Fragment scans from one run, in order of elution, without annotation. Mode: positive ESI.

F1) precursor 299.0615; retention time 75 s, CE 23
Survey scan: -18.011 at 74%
113.031|58 202.089|100 225.128|69 299.062|81

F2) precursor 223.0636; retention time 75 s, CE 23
150.829|13 220.924|14 223.063|100

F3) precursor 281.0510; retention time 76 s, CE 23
100.885|29 197.935|30 228.968|49 281.051|100

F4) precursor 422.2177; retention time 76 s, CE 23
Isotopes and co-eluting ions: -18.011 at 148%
58.948|57 145.074|64 150.817|51 152.121|55 228.964|100 257.891|69 401.346|50 418.447|74

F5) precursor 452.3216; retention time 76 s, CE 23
80.890|76 82.093|71 139.906|77 365.193|100 397.826|92

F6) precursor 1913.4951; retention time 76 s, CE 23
203.771|46 208.785|56 226.234|53 228.959|100 228.972|77 411.188|48 485.133|47 646.787|48 648.456|52 851.701|47 1107.208|51

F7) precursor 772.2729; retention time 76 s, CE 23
80.948|66 92.076|63 140.011|54 159.838|50 202.089|96 205.876|61 228.965|100 244.829|47 393.734|54 435.289|51 492.910|53 635.571|55 636.536|51 758.825|58

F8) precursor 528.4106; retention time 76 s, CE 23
94.918|57 96.001|54 102.987|58 105.847|67 228.963|100

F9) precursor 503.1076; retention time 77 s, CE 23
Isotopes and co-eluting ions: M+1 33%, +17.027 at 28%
79.110|17 149.045|39 149.806|18 184.117|16 202.078|100 281.050|23 299.062|54 324.326|17 359.029|24 374.283|20 415.035|40

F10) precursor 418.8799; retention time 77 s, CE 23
194.784|20 199.233|21 202.077|100 228.966|29 405.300|20

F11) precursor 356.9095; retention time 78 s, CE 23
73.047|28 110.083|17 202.077|100 203.082|22

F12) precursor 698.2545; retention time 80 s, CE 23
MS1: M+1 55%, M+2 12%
94.897|44 228.965|100 295.103|75 369.122|82 407.884|40 493.332|42

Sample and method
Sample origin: Homo sapiens
Acquired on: Thermo Orbitrap Exploris 240
Treatment: mock infection
Strain: HFF-hTERT fibroblasts
Material: cultured fibroblast cells
Time: 24 hours post infection
Run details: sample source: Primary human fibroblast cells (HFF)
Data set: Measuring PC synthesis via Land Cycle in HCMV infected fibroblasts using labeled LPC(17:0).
